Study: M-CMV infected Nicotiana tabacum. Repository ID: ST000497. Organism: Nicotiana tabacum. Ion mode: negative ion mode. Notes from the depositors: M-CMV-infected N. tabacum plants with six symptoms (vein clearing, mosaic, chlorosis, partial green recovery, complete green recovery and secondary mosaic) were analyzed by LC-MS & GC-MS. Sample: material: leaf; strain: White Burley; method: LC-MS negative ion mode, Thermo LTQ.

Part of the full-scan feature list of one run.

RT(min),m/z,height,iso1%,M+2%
0.64,477.9,2.4e3,-,-
0.64,534.0,2.2e3,-,-
0.64,527.0,2.2e3,-,-
0.64,641.8,2.1e3,-,-
0.64,637.0,2.1e3,-,-
0.64,723.0,1.9e3,-,-
0.64,755.6,1.8e3,-,-
0.64,538.6,4.4e3,-,-
0.64,706.8,3.8e3,64,-
0.64,176.0,3.6e3,-,-
0.64,658.8,3.5e3,-,-
0.64,541.8,3.5e3,44,-
0.64,300.0,3.1e3,-,-
0.64,743.7,3.0e3,53,-
0.64,663.8,3.0e3,-,-
0.64,972.5,2.9e3,-,-
0.64,823.6,2.9e3,-,-
0.64,738.9,2.8e3,-,-
0.64,639.7,2.7e3,-,-
0.64,642.7,2.5e3,56,-
0.64,752.7,2.4e3,-,-
0.64,687.8,2.4e3,-,-
0.64,640.7,2.4e3,-,-
0.64,730.6,2.4e3,-,-
0.64,589.3,2.3e3,-,-
0.64,840.6,2.3e3,-,-
0.64,681.7,2.3e3,-,-
0.64,745.6,2.3e3,65,-
0.64,257.9,2.3e3,-,-
0.64,513.0,2.3e3,-,-
0.64,608.9,2.2e3,-,-
0.64,708.9,2.1e3,-,-
0.64,475.9,2.1e3,-,-
0.64,841.5,2.0e3,-,-
0.64,571.9,2.0e3,-,-
0.64,638.7,1.9e3,-,-
0.64,683.6,1.9e3,-,-
0.64,715.7,1.9e3,-,-
0.64,671.9,1.8e3,-,-
0.64,814.6,1.8e3,-,-
0.64,696.8,1.8e3,-,-
0.64,442.8,1.7e3,-,-
0.64,680.8,1.6e3,-,-
0.64,732.7,1.5e3,-,-
0.64,765.6,1.4e3,-,-
0.64,982.6,1.2e3,-,-
0.65,669.7,3.9e3,65,-
0.65,767.7,3.6e3,-,-
0.65,869.5,3.6e3,-,-
0.65,705.7,3.5e3,-,-
0.65,298.3,3.5e3,-,-
0.65,805.7,3.5e3,62,-
0.65,770.7,3.3e3,-,-
0.65,702.6,3.2e3,-,-
0.65,499.6,3.1e3,-,-
0.65,766.8,3.1e3,-,-
0.65,804.5,3.0e3,-,-
0.65,550.8,2.8e3,-,-
0.65,539.8,2.7e3,-,-
0.65,652.0,2.7e3,-,-
0.65,320.0,2.6e3,-,-
0.65,779.7,2.5e3,-,-
0.65,968.8,2.5e3,-,-
0.65,724.7,2.5e3,74,-
0.65,650.8,2.4e3,-,-
0.65,469.9,2.4e3,-,-
0.65,751.6,2.3e3,-,-
0.65,786.7,2.3e3,75,-
0.65,807.6,2.2e3,-,-
0.65,721.9,2.1e3,-,-
0.65,709.7,2.0e3,-,-
0.65,585.8,2.0e3,-,-
0.65,729.4,2.0e3,-,-
0.65,862.5,1.9e3,-,-
0.65,837.9,1.8e3,-,-
0.65,872.7,1.8e3,-,-
0.65,974.5,1.6e3,-,-
0.65,584.8,1.6e3,-,-
0.65,644.9,1.6e3,-,-
0.65,891.4,1.4e3,-,-
0.66,301.0,4.4e3,-,-
0.66,753.7,3.1e3,-,-
0.66,218.0,2.8e3,-,-
0.66,778.7,2.3e3,-,-
0.66,776.9,2.2e3,-,-
0.66,488.9,1.8e3,-,-
0.66,710.5,1.7e3,-,-
0.66,714.7,1.7e3,-,-
0.66,960.7,1.5e3,-,-
0.66,672.9,1.5e3,-,-
0.66,691.8,1.4e3,-,-
0.66,555.0,1.3e3,-,-
0.66,896.5,1.3e3,-,-
0.66,988.5,1.2e3,-,-
0.66,661.8,1.2e3,-,-
0.67,486.8,4.1e3,-,-
0.67,203.0,3.3e3,-,-
0.67,772.0,3.2e3,-,-
0.67,612.0,3.1e3,-,-
0.67,873.6,2.7e3,-,-
0.67,791.0,2.7e3,79,-
0.67,470.9,2.6e3,-,-
0.67,747.1,2.5e3,-,-
0.67,834.8,2.4e3,72,-
0.67,424.9,2.4e3,-,-
0.67,796.2,2.2e3,-,-
0.67,648.8,2.1e3,-,-
0.67,407.0,2.1e3,-,-
0.67,759.1,2.0e3,-,-
0.67,609.8,1.9e3,-,-
0.67,690.1,1.9e3,-,-
0.67,818.9,1.9e3,-,-
0.67,471.9,1.8e3,-,-
0.67,909.6,1.7e3,-,-
0.67,963.8,1.7e3,-,-
0.67,992.7,1.7e3,-,-
0.67,918.9,1.4e3,-,-
0.67,386.1,4.3e3,-,-
0.67,370.0,3.9e3,-,-
0.67,288.0,3.9e3,-,-
0.67,347.9,3.7e3,-,-
0.67,790.3,3.2e3,-,-
0.67,548.8,2.8e3,-,-
0.67,394.1,2.8e3,-,-
0.67,833.6,2.7e3,-,-
0.67,331.0,2.7e3,-,-
0.67,271.0,2.7e3,-,-
0.67,958.7,2.6e3,-,-
0.67,716.8,2.6e3,-,-
0.67,952.9,2.6e3,-,-
0.67,344.1,2.6e3,-,-
0.67,797.3,2.3e3,-,-
0.67,697.3,2.3e3,-,-
0.67,630.0,2.3e3,-,-
0.67,720.0,2.2e3,-,-
0.67,610.8,2.2e3,-,-
0.67,784.0,2.1e3,-,-
0.67,748.0,2.0e3,-,-
0.67,289.0,2.0e3,-,-
0.67,619.1,2.0e3,-,-
0.67,882.4,2.0e3,-,-
0.67,406.1,1.9e3,-,-
0.67,858.4,1.9e3,-,-
0.67,773.8,1.9e3,-,-
0.67,892.5,1.9e3,-,-
0.67,890.4,1.9e3,-,-
0.67,548.0,1.8e3,-,-
0.67,561.6,1.6e3,-,-
0.67,545.9,1.6e3,-,-
0.67,904.3,1.5e3,-,-
0.67,329.1,1.3e3,-,-
0.67,698.8,1.1e3,-,-
0.67,913.7,1.0e3,-,-
0.68,122.1,4.1e3,-,-
0.68,598.1,4.1e3,-,-
0.68,379.2,3.8e3,-,-
0.68,324.0,3.6e3,-,-
0.68,342.1,3.4e3,-,-
0.68,457.0,2.8e3,-,-
0.68,622.1,2.7e3,-,-
0.68,397.0,2.7e3,-,-
0.68,318.6,2.6e3,-,-
0.68,510.1,2.6e3,-,-
0.68,480.9,2.5e3,-,-
0.68,781.2,2.4e3,-,-
0.68,673.7,2.0e3,-,-
0.68,200.3,1.9e3,-,-
0.68,845.1,1.8e3,-,-
0.68,343.0,1.8e3,-,-
0.68,351.0,1.4e3,-,-
0.68,587.0,1.2e3,-,-
0.69,402.8,3.8e3,-,-
0.69,359.0,3.3e3,-,-
0.69,431.9,3.3e3,-,-
0.69,322.0,3.3e3,-,-
0.69,426.0,3.2e3,-,-
0.69,144.2,3.2e3,-,-
0.69,227.1,3.1e3,-,-
0.69,385.7,3.0e3,-,-
0.69,629.0,2.9e3,-,-
0.69,435.0,2.9e3,-,-
0.69,533.1,2.7e3,-,-
0.69,113.1,2.7e3,-,-
0.69,170.1,2.5e3,-,-
0.69,150.1,2.4e3,-,-
0.69,621.1,2.3e3,-,-
0.69,657.3,2.2e3,64,-
0.69,94.2,2.2e3,-,-
0.69,428.0,2.1e3,-,-
0.69,547.0,2.1e3,-,-
0.69,605.2,1.6e3,-,-
0.69,603.1,1.6e3,-,-
0.69,328.0,1.3e3,-,-
0.69,655.1,1.3e3,-,-
0.69,660.9,1.2e3,-,-
0.70,207.1,3.6e3,-,-
0.70,217.0,3.2e3,-,-
0.70,307.9,3.2e3,-,-
0.70,326.0,2.9e3,-,-
0.70,111.2,2.7e3,-,-
